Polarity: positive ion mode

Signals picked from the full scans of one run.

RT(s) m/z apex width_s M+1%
250 549.922 4.3e4 2 47
250 550.480 4.3e4 2 -
250 634.728 4.0e4 2 -
250 762.873 3.7e4 1 -
250 550.769 3.6e4 2 -
250 947.332 3.6e4 1 75
250 947.585 3.6e4 2 -
250 948.574 3.5e4 2 70
250 762.271 3.4e4 2 -
250 763.458 3.4e4 2 -
250 637.908 3.4e4 2 -
250 948.827 3.3e4 2 -
250 557.472 3.2e4 2 -
250 549.627 3.2e4 1 -
250 642.721 3.0e4 2 93
250 547.480 2.9e4 1 -
250 763.261 2.8e4 2 -
250 550.338 2.8e4 3 -
250 761.273 2.6e4 1 -
250 635.077 2.6e4 2 -
250 544.901 2.5e4 2 -
250 549.073 2.3e4 2 -
250 648.375 1.9e4 2 -
250 767.469 1.7e4 8 -
251 556.061 5.1e4 2 -
251 761.472 4.9e4 2 -
251 556.913 4.7e4 2 -
251 770.483 4.6e4 2 -
251 556.207 4.6e4 2 -
251 771.273 4.6e4 2 72
251 771.474 4.5e4 2 -
251 779.289 4.4e4 2 -
251 646.392 3.9e4 2 166
251 557.627 3.9e4 2 -
251 958.341 3.7e4 2 63
251 640.219 3.6e4 2 -
251 642.229 3.5e4 2 -
251 555.927 3.4e4 2 -
251 771.075 3.2e4 2 -
251 958.595 3.2e4 2 -
251 553.624 3.2e4 2 -
251 557.057 3.1e4 2 -
251 959.583 3.1e4 2 -
251 553.773 3.1e4 2 -
251 761.880 3.1e4 2 -
251 644.739 3.1e4 2 -
251 649.733 2.9e4 2 112
251 772.467 2.9e4 2 -
251 647.223 2.8e4 2 74
251 642.078 2.8e4 2 -
251 770.685 2.7e4 2 -
251 969.345 2.5e4 2 92
251 657.381 2.3e4 1 -
251 647.378 2.2e4 2 -
251 649.879 2.1e4 2 -
251 960.081 1.8e4 1 -
251 772.669 1.6e4 1 -
251 562.353 5.3e4 2 -
251 652.908 5.2e4 2 145
251 653.901 5.0e4 2 86
251 569.497 4.9e4 2 -
251 562.497 4.9e4 2 -
251 563.208 4.8e4 2 -
251 780.279 4.7e4 2 60
251 563.061 4.7e4 2 -
251 780.081 4.4e4 2 55
251 653.734 4.3e4 2 125
251 568.932 4.1e4 2 -
251 562.643 4.0e4 2 -
251 562.916 4.0e4 2 -
251 563.770 3.6e4 2 -
251 556.632 3.6e4 2 -
251 779.086 3.6e4 2 -
251 569.206 3.5e4 1 -
251 563.625 3.5e4 2 -
251 649.584 3.3e4 2 -
251 652.083 3.3e4 2 166
251 780.479 3.1e4 2 -
251 770.289 3.1e4 2 -
251 562.780 3.0e4 2 -
251 656.734 2.9e4 2 -
251 559.773 2.8e4 2 -
251 779.878 2.8e4 2 -
251 560.773 2.8e4 1 -
251 570.201 2.7e4 2 -
251 969.603 2.7e4 2 -
251 970.590 2.7e4 2 69
251 779.490 2.6e4 1 -
251 787.891 2.6e4 2 -
251 656.907 2.4e4 2 -
251 561.933 2.3e4 1 -
251 658.383 2.0e4 2 -
251 656.584 1.8e4 2 121
251 658.728 1.7e4 2 -
251 659.587 5.4e4 2 58
251 660.240 5.0e4 2 130
251 569.351 4.7e4 2 -
251 569.635 4.3e4 2 -
251 567.935 4.0e4 2 -
251 789.083 3.7e4 2 55
251 788.885 3.5e4 2 -
251 797.692 3.4e4 2 -
251 575.923 3.4e4 2 -
251 568.083 3.4e4 2 -
251 575.501 3.3e4 2 -
251 788.093 3.3e4 2 -
251 569.782 3.1e4 2 -
251 659.919 3.1e4 2 151
251 797.893 3.0e4 2 -
251 568.497 2.9e4 2 -
251 980.607 2.9e4 2 -
251 570.056 2.9e4 2 -
251 572.636 2.9e4 2 -
251 652.737 2.8e4 2 -
251 654.729 2.8e4 2 -
251 576.483 2.7e4 2 -
251 980.356 2.7e4 2 65
251 789.282 2.6e4 2 -
251 657.569 2.6e4 2 -
251 571.935 2.6e4 1 -
251 566.202 2.6e4 1 -
251 657.736 2.5e4 2 -
251 566.349 2.4e4 2 -
251 981.594 2.4e4 2 -
251 664.242 2.4e4 2 79
251 788.685 2.3e4 2 -
251 981.845 2.3e4 2 -
251 788.296 2.2e4 2 -
251 582.353 2.2e4 3 -
251 571.786 2.1e4 2 -
251 991.361 2.0e4 2 -
251 665.072 2.0e4 2 -
251 789.876 2.0e4 2 -
251 565.784 1.9e4 2 -
251 992.852 1.9e4 2 -
251 578.483 1.8e4 2 -
251 580.795 1.7e4 2 -
251 573.479 1.7e4 2 -
251 570.625 1.6e4 1 -
251 579.331 1.3e4 1 -
251 797.298 1.2e4 2 -
252 574.934 5.4e4 2 -
252 575.785 5.4e4 2 -
252 575.640 5.1e4 2 -
252 575.081 5.0e4 2 -
252 581.218 4.5e4 2 58
252 667.091 4.3e4 2 -
252 581.928 4.1e4 2 -
252 574.788 3.9e4 2 -
252 581.505 3.7e4 2 -
252 674.264 3.6e4 2 -
252 661.572 3.6e4 2 63
252 666.921 3.4e4 2 99
252 675.914 3.1e4 2 -
252 575.216 2.9e4 2 -
252 796.900 2.9e4 2 -
252 675.744 2.8e4 2 105
252 806.492 2.6e4 2 -
252 796.700 2.5e4 2 -
252 806.700 2.5e4 2 -
252 576.348 2.4e4 2 -
252 797.098 2.3e4 2 -
252 805.704 2.3e4 2 -
252 675.597 2.3e4 2 -
252 572.785 2.2e4 2 -
252 576.630 2.2e4 1 -
252 992.601 2.2e4 2 -
252 798.685 2.1e4 2 -
252 584.643 1.9e4 2 -
252 666.750 1.9e4 2 -
252 676.745 1.9e4 2 -
252 805.905 1.8e4 2 -
252 674.097 1.8e4 2 156
252 579.485 1.8e4 1 -
252 574.365 1.6e4 2 -
252 584.944 1.5e4 2 -
252 585.336 1.5e4 2 -
252 587.511 4.4e4 2 -
252 581.366 4.2e4 2 -
252 682.422 4.1e4 2 77
252 668.740 4.0e4 2 48
252 587.798 4.0e4 2 -
252 581.789 3.9e4 2 -
252 588.219 3.8e4 2 -
252 582.071 3.7e4 2 -
252 578.784 3.4e4 2 -
252 683.254 3.2e4 3 52
252 674.921 3.1e4 2 168
252 586.801 2.9e4 2 -
252 586.945 2.9e4 2 -
252 588.505 2.9e4 2 -
252 582.786 2.8e4 2 -
252 581.650 2.5e4 2 -
252 681.760 2.5e4 2 108
252 588.646 2.4e4 2 -
252 591.492 2.3e4 2 -
252 580.518 2.2e4 1 -
252 815.497 2.0e4 2 -
252 806.895 2.0e4 2 -
252 589.072 2.0e4 2 -
